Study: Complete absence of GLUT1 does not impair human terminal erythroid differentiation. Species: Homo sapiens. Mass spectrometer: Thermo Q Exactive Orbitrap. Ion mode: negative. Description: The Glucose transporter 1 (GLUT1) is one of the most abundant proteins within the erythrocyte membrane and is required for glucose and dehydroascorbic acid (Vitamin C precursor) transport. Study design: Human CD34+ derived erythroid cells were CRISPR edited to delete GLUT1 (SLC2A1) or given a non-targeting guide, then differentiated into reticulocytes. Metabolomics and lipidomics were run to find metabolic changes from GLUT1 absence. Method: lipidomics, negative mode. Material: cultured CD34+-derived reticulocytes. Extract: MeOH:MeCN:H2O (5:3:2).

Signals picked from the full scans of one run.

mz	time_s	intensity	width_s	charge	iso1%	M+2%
535.3045	138	8.0e4	5	1	25	-
524.3358	138	7.9e4	4	-	-	-
1093.6138	138	7.6e4	3	1	68	25
414.3589	138	6.2e4	2	-	-	-
398.3273	138	5.6e4	2	-	-	-
321.2200	138	5.5e4	4	-	-	-
629.0032	138	5.2e4	2	-	-	-
548.2993	138	2.5e4	3	-	-	-
547.3047	138	1.9e4	2	-	-	-
623.3206	138	1.9e4	3	-	-	-
660.3397	138	1.7e4	2	-	-	-
635.3363	139	1.4e5	2	1	38	33
275.2380	139	1.4e5	2	-	-	-
339.2905	139	1.2e5	3	1	23	-
759.3425	139	1.0e5	2	1	52	-
629.3696	139	6.4e4	2	-	-	-
525.3415	139	6.2e4	3	1	42	-
743.3808	139	5.1e4	2	1	46	-
666.3630	139	4.2e4	2	-	-	-
266.1035	139	3.4e4	3	-	-	-
435.2521	139	3.0e4	5	-	-	-
724.4056	139	2.9e4	3	-	-	-
628.3624	139	2.7e4	7	-	-	-
275.2017	139	2.5e4	7	-	-	-
255.2187	139	2.2e4	2	-	-	-
395.2078	139	1.9e4	2	-	-	-
462.2611	139	1.7e4	4	-	-	-
294.1791	139	1.5e4	3	-	-	-
1158.1694	139	1.4e4	5	-	-	-
168.8353	139	1.2e4	6	-	-	-
404.2572	139	8.8e4	9	1	22	-
316.9790	139	1.6e4	6	-	-	-
539.3383	140	6.9e4	3	-	-	-
351.2215	140	6.6e4	2	-	-	-
393.2639	140	4.5e4	3	-	-	-
720.4459	140	4.1e4	3	-	-	-
624.3515	140	3.8e4	5	-	-	-
734.3891	140	2.8e4	3	-	-	-
571.3279	140	1.4e4	4	-	-	-
664.4202	140	1.9e5	2	1	35	-
740.4360	140	7.5e4	2	1	43	-
696.3741	140	7.1e4	4	1	32	-
386.3278	140	5.5e4	2	-	-	-
708.4099	140	5.4e4	3	-	-	-
712.3682	140	2.8e4	2	-	-	-
353.3063	140	2.1e4	2	-	-	-
694.3944	140	1.9e4	2	-	-	-
437.2084	140	1.7e4	44	-	-	-
457.3652	141	9.2e4	2	-	-	-
447.3119	141	4.1e4	3	-	-	-
369.3125	141	2.7e4	2	-	-	-
249.1859	141	2.7e4	6	-	-	-
726.3847	141	2.7e4	2	-	-	-
682.3573	141	1.6e4	2	-	-	-
431.2268	141	3.8e4	6	-	-	-
694.3595	141	2.7e4	3	-	-	-
237.1131	141	2.3e4	6	-	-	-
251.2016	142	8.0e4	5	-	-	-
392.2574	142	7.3e4	11	-	-	-
661.3474	142	3.6e4	2	-	-	-
411.3115	142	1.6e4	7	-	-	-
634.3237	142	1.6e4	2	-	-	-
557.3207	142	1.8e5	2	1	29	-
636.3504	142	1.8e5	3	1	29	-
353.2158	142	1.5e5	3	-	-	-
540.3307	142	1.3e5	2	-	-	-
710.3895	142	1.3e5	3	-	-	-
638.3682	142	1.2e5	3	1	31	-
484.3644	142	1.2e5	3	1	25	-
520.3859	142	1.0e5	3	-	-	-
678.3635	142	8.4e4	3	1	39	-
301.1662	142	7.6e4	3	-	-	-
530.3024	142	6.7e4	2	-	-	-
670.3962	142	6.6e4	2	-	-	-
622.3729	142	4.9e4	2	-	-	-
219.1750	142	2.5e4	3	-	-	-
257.1758	142	1.7e4	7	-	-	-
687.4118	143	1.5e5	8	1	50	14
669.4016	143	1.1e5	3	-	-	-
736.4424	143	1.1e5	4	1	42	-
847.3945	143	5.7e4	3	1	51	-
649.3367	143	5.2e4	4	-	-	-
369.3011	143	4.5e4	5	-	-	-
771.4440	143	3.5e4	3	-	-	-
327.2906	143	2.6e4	7	-	-	-
889.5651	143	2.2e4	13	-	-	-
156.0655	143	1.7e4	8	-	-	-
479.2837	144	2.0e5	2	-	-	-
568.3260	144	1.8e5	4	-	-	-
608.3211	144	1.8e5	3	1	25	-
729.3840	144	1.6e5	3	-	-	-
636.3884	144	1.1e5	3	-	-	-
681.3246	144	1.0e5	2	-	-	-
585.3651	144	5.0e4	3	-	-	-
574.3154	144	4.8e4	3	-	-	-
331.2644	144	3.7e4	3	-	-	-
257.1395	144	1.5e4	9	-	-	-
153.0911	144	1.3e4	7	-	-	-
301.2172	145	1.4e5	2	-	-	-
489.2775	145	1.4e5	2	-	-	-
561.3202	145	1.3e5	5	1	28	-
546.2816	145	6.9e4	3	-	-	-
697.3569	145	6.3e4	3	-	-	-
479.3376	145	4.8e4	3	-	-	-
397.2236	145	4.4e4	3	-	-	-
555.2875	145	4.3e4	4	-	-	-
706.3934	145	3.2e4	4	-	-	-
704.3787	145	2.2e4	3	-	-	-
237.0913	145	1.9e4	3	-	-	-
314.0784	145	1.8e4	8	-	-	-
221.0815	145	1.7e4	53	-	-	-
135.8935	145	1.6e4	6	-	-	-
215.1648	145	1.5e4	21	-	-	-
139.0058	145	1.5e4	6	-	-	-
373.0453	145	1.4e4	5	-	-	-
1117.2116	145	1.4e4	4	-	-	-
594.3418	145	1.7e5	3	1	33	-
682.3943	145	1.6e5	2	1	32	-
309.2049	145	1.0e5	2	-	-	-
680.3790	145	4.0e4	4	-	-	-
666.3990	145	3.6e4	5	-	-	-
596.3582	145	3.6e4	5	-	-	-
780.4675	145	3.3e4	4	-	-	-
168.0657	145	2.1e4	61	-	-	-
201.8585	145	2.0e4	47	-	-	-
632.3572	145	2.0e4	8	-	-	-
215.1284	145	1.7e4	9	-	-	-
283.0287	145	1.3e4	9	-	-	-
726.4569	146	1.4e5	3	1	50	-
489.2602	146	1.2e5	2	-	-	-
365.2366	146	4.5e4	2	-	-	-
634.3734	146	3.3e4	12	-	-	-
748.4405	146	2.5e4	7	-	-	-
875.1461	146	2.4e4	43	-	-	-
283.1916	146	1.4e4	4	-	-	-
511.3043	146	9.2e4	4	1	30	-
443.3018	146	4.5e4	8	-	-	-
718.3942	146	3.3e4	9	-	-	-
764.4716	146	2.7e4	2	-	-	-
679.4021	146	2.4e4	6	-	-	-
658.3727	146	1.8e4	2	-	-	-
608.3574	147	1.4e5	4	1	35	-
419.2805	147	1.4e5	2	1	28	-
630.3780	147	1.2e5	3	1	32	-
481.3324	147	9.8e4	2	-	-	-
648.3525	147	7.8e4	4	1	34	-
696.4096	147	7.5e4	2	-	-	-
680.4145	147	6.4e4	3	-	-	-
662.3673	147	5.6e4	5	1	32	-
653.4069	147	4.1e4	2	-	-	-
325.1666	147	3.8e4	5	-	-	-
564.3306	147	2.8e4	2	-	-	-
599.3807	147	1.9e4	4	-	-	-
745.1386	147	1.7e4	7	-	-	-
179.0818	147	1.7e4	7	-	-	-
650.3680	147	1.9e5	3	1	36	-
221.1543	147	6.6e4	4	-	-	-
236.1050	147	4.3e4	4	-	-	-
724.4412	147	3.9e4	2	-	-	-
725.3883	147	3.3e4	3	-	-	-
139.0388	147	3.1e4	2	-	-	-
220.1464	147	3.0e4	3	-	-	-
651.3398	147	2.7e4	4	-	-	-
349.2749	147	2.6e4	2	-	-	-
307.2646	147	2.6e4	2	-	-	-
652.3461	147	2.6e4	2	-	-	-
732.3973	147	2.5e4	2	-	-	-
524.3513	148	1.6e5	3	1	30	-
714.4706	148	1.4e5	2	-	-	-
576.3311	148	1.3e5	4	1	27	-
664.4198	148	1.1e5	3	1	41	-
506.2888	148	8.4e4	2	-	-	-
497.3282	148	7.0e4	2	-	-	-
811.4581	148	6.6e4	3	-	-	-
694.3949	148	4.6e4	2	-	-	-
240.0583	148	4.5e4	3	-	-	-
664.3480	148	4.2e4	3	-	-	-
847.3950	148	3.1e4	2	-	-	-
166.0395	148	1.6e4	4	-	-	-
831.4003	148	1.5e5	3	1	53	-
1121.6456	148	1.3e5	3	1	51	22
459.2064	148	1.2e5	3	-	-	-
624.3887	148	1.0e5	3	-	-	-
755.4496	148	8.6e4	3	1	52	-
495.1830	148	7.4e4	3	-	-	-
619.1892	148	5.1e4	3	-	-	-
585.3420	148	4.8e4	3	-	-	-
707.3940	148	4.5e4	3	-	-	-
493.3525	148	3.4e4	5	-	-	-
464.3143	148	3.2e4	3	-	-	-
265.2173	148	2.7e4	5	-	-	-
690.4353	148	2.0e4	7	-	-	-
537.3231	148	1.9e4	9	-	-	-
126.0548	148	1.7e4	8	-	-	-
159.0653	148	1.3e4	4	-	-	-
578.3469	149	2.0e5	3	1	34	-
773.4852	149	1.7e5	3	1	52	-
556.3046	149	1.7e5	3	-	-	-
447.0643	149	1.7e5	3	1	40	-
437.2677	149	1.3e5	4	1	21	-
494.3251	149	8.1e4	4	-	-	-
664.3836	149	7.5e4	7	1	34	-
225.0071	149	7.4e4	4	-	-	-
566.3474	149	6.0e4	4	-	-	-
822.5510	149	5.5e4	3	-	-	-
836.4819	149	4.9e4	3	-	-	-
673.3955	149	3.8e4	3	-	-	-
597.3430	149	3.2e4	3	-	-	-
437.2088	149	2.3e4	6	-	-	-
241.1080	149	1.6e4	6	-	-	-
134.0460	149	1.4e4	4	-	-	-
457.3175	150	1.5e5	3	1	29	-
694.4305	150	1.0e5	3	1	35	-
327.2540	150	8.9e4	3	-	-	-
311.2594	150	8.6e4	3	-	-	-
383.3170	150	3.6e4	3	-	-	-
622.3729	150	3.2e4	5	-	-	-
157.0609	150	1.9e4	5	-	-	-
535.3047	150	1.8e4	2	-	-	-
594.1231	150	1.5e4	3	-	-	-
678.4355	150	1.9e5	3	1	40	-
638.4044	150	1.6e5	3	1	30	-
419.2569	150	9.3e4	3	-	-	-
477.3588	150	2.6e4	4	-	-	-
613.3946	150	2.4e4	4	-	-	-
746.4264	150	1.8e4	2	-	-	-
225.1493	150	1.6e4	7	-	-	-
481.2996	151	8.4e4	3	1	26	-
406.2729	151	8.1e4	21	-	-	-
306.1349	151	7.2e4	3	-	-	-
243.9529	151	4.1e4	62	-	-	-
696.4455	151	3.3e4	5	-	-	-
853.5649	151	3.3e4	2	-	-	-
225.9263	151	2.4e4	10	-	-	-
211.9462	151	1.8e4	5	-	-	-
150.0008	151	1.7e4	9	-	-	-
466.2941	151	9.5e4	2	-	-	-
332.1740	151	7.7e4	5	2	47	-
564.3676	151	6.6e4	7	1	35	-
752.4366	151	5.1e4	2	1	59	-
501.3661	151	4.7e4	2	-	-	-
492.3452	151	4.6e4	2	-	-	-
430.2635	151	4.5e4	2	-	-	-
678.3992	151	4.1e4	10	-	-	-
604.3629	151	4.0e4	4	-	-	-
389.2701	151	3.1e4	4	-	-	-
335.2206	151	3.1e4	4	-	-	-
890.5054	151	2.2e4	4	-	-	-
498.3916	151	1.8e4	2	-	-	-
211.1446	151	1.8e4	6	-	-	-
425.3276	151	1.7e4	7	-	-	-
676.3859	151	1.5e4	3	-	-	-
592.3625	152	1.2e5	3	1	36	-
594.3783	152	1.2e5	3	1	30	-
780.4682	152	5.2e4	2	-	-	-
690.3992	152	4.7e4	4	-	-	-
720.4476	152	3.8e4	7	-	-	-
554.3251	152	3.2e4	3	-	-	-
896.5423	152	2.7e4	4	-	-	-
758.4267	152	2.7e4	4	-	-	-
820.4984	152	2.2e4	3	-	-	-
923.5704	152	1.8e4	5	-	-	-
306.0767	152	1.7e4	6	-	-	-
195.8546	152	1.6e4	7	-	-	-
795.4624	152	1.8e5	3	1	63	-
325.0786	152	1.4e5	3	1	19	-
504.3100	152	1.3e5	3	1	23	-
665.3560	152	7.0e4	5	1	54	-
537.3589	152	6.1e4	2	-	-	-
704.4151	152	3.2e4	4	-	-	-
602.3476	152	3.1e4	6	-	-	-
415.3219	152	1.9e4	3	-	-	-
882.5716	152	1.9e4	5	-	-	-
669.4015	153	1.9e5	2	1	40	-
325.2862	153	1.3e5	2	-	-	-
732.3968	153	1.2e5	2	1	50	-
477.2652	153	1.2e5	2	-	-	-
325.2750	153	1.2e5	3	-	-	-
388.2819	153	1.1e5	2	-	-	-
552.3676	153	7.4e4	4	-	-	-
560.3339	153	7.1e4	7	-	-	-
554.3832	153	4.3e4	4	-	-	-
397.2236	153	3.7e4	9	-	-	-
651.3906	153	3.6e4	3	-	-	-
463.2848	153	3.6e4	3	-	-	-
724.4769	153	3.6e4	2	-	-	-
461.2913	153	3.4e4	2	-	-	-
920.5513	153	2.3e4	4	-	-	-
892.5193	153	1.8e4	4	-	-	-
836.5666	153	1.6e5	4	1	49	14
524.3514	153	1.1e5	3	-	-	-
221.1543	153	6.0e4	3	-	-	-
341.3062	153	5.3e4	3	-	-	-
415.2343	153	5.2e4	3	-	-	-
652.3848	153	4.3e4	3	-	-	-
794.4835	153	4.0e4	3	-	-	-
953.5617	153	3.9e4	5	-	-	-
702.3992	153	3.1e4	3	-	-	-
507.3689	153	2.8e4	3	-	-	-
411.3479	153	2.7e4	5	-	-	-
880.5557	153	1.7e4	2	-	-	-
143.9903	153	1.6e4	8	-	-	-
399.3228	154	8.6e4	3	-	-	-
562.3522	154	8.5e4	3	-	-	-
323.2205	154	6.0e4	3	-	-	-
471.3327	154	5.2e4	4	-	-	-
922.5663	154	4.0e4	8	-	-	-
258.9007	154	3.5e4	13	-	-	-
790.4394	155	2.0e5	3	1	51	-
433.3323	155	2.0e5	4	1	27	-
908.5873	155	1.7e5	6	1	50	-
606.3778	155	1.7e5	3	1	27	-
361.2362	155	1.3e5	2	-	-	-
478.2941	155	1.3e5	3	-	-	-
381.3374	155	9.1e4	4	-	-	-
666.3984	155	8.1e4	3	-	-	-
725.4274	155	4.8e4	3	-	-	-
413.2910	155	4.0e4	4	-	-	-
575.3407	155	3.5e4	3	-	-	-
752.4720	155	2.4e4	6	-	-	-
235.1337	155	2.2e4	63	-	-	-
613.3339	155	1.2e5	3	-	-	-
737.3395	155	9.8e4	2	-	-	-
852.5603	155	7.5e4	4	-	-	-
624.3899	155	6.5e4	4	-	-	-
734.4613	155	6.5e4	6	-	-	-
632.3942	155	4.8e4	4	-	-	-
766.4881	155	3.7e4	9	-	-	-
301.1447	155	3.4e4	45	-	-	-
951.5463	155	3.4e4	6	-	-	-
219.1750	155	3.1e4	10	-	-	-
558.3345	156	1.8e5	3	-	-	-
680.4157	156	1.1e5	3	-	-	-
371.0658	156	1.1e5	3	-	-	-
874.5088	156	7.4e4	6	1	63	-
588.3674	156	6.2e4	3	-	-	-
467.2865	156	6.2e4	9	-	-	-
869.5492	156	4.9e4	3	-	-	-
862.5443	156	4.8e4	13	1	52	-
902.5398	156	3.5e4	6	-	-	-
844.5350	156	3.1e4	10	-	-	-
185.0812	156	2.9e4	137	-	-	-
212.1287	156	2.8e4	59	-	-	-
185.0924	156	2.7e4	28	-	-	-
174.1127	156	2.4e4	64	-	-	-
974.5978	156	2.3e4	9	-	-	-
846.5153	156	2.3e4	4	-	-	-
745.4537	157	1.5e5	2	-	-	-
596.3563	157	1.3e5	4	-	-	-
716.4015	157	1.3e5	4	1	51	-
906.5714	157	1.1e5	10	1	46	-
485.3479	157	8.0e4	5	-	-	-
948.5811	157	6.2e4	5	1	46	-
750.4055	157	6.0e4	3	-	-	-
327.2904	157	5.4e4	6	-	-	-
367.3218	157	3.7e4	5	-	-	-
968.1944	157	2.9e4	7	-	-	-
594.1232	157	2.6e4	18	-	-	-
876.5605	157	2.5e4	5	-	-	-
299.0441	157	2.4e4	5	-	-	-
435.3236	158	1.4e5	2	-	-	-
754.4892	158	1.2e5	5	-	-	-
450.2993	158	1.1e5	5	-	-	-
570.3434	158	1.1e5	2	-	-	-
904.5561	158	6.9e4	10	1	42	-
488.3146	158	6.6e4	3	-	-	-
671.4170	158	5.7e4	4	1	67	-
744.4446	158	5.4e4	4	-	-	-
889.5642	158	5.1e4	18	-	-	-
876.5235	158	5.1e4	8	-	-	-
590.3830	158	4.9e4	5	-	-	-
562.3136	158	4.9e4	3	-	-	-
706.4298	158	3.2e4	11	-	-	-
792.5048	158	3.0e4	4	-	-	-
489.2496	158	3.0e4	38	-	-	-
830.5570	158	2.7e4	5	-	-	-
744.1407	158	2.7e4	19	-	-	-
482.2547	158	2.6e4	11	-	-	-
1028.1604	158	2.3e4	8	-	-	-
608.3941	159	1.1e5	5	1	50	-
610.4093	159	8.8e4	3	-	-	-
636.3880	159	5.2e4	4	-	-	-
878.5758	159	4.3e4	12	-	-	-
887.5495	159	2.8e4	16	-	-	-
708.4460	159	1.3e5	3	1	39	-
638.4039	159	1.2e5	4	-	-	-
604.3625	159	7.4e4	3	-	-	-
412.3432	159	5.3e4	4	-	-	-
650.4049	159	4.7e4	8	-	-	-
225.1490	159	3.3e4	3	-	-	-
802.4883	159	3.3e4	15	-	-	-
687.4105	159	2.7e4	5	-	-	-
439.3066	160	5.3e4	4	-	-	-
506.3248	160	5.1e4	5	-	-	-
499.3644	160	9.4e4	4	-	-	-
804.5029	160	4.2e4	5	-	-	-
198.9036	161	1.8e5	9	-	-	-
933.5901	161	5.9e4	11	-	-	-
241.0560	161	5.5e4	5	-	-	-
269.1508	161	5.0e4	63	-	-	-
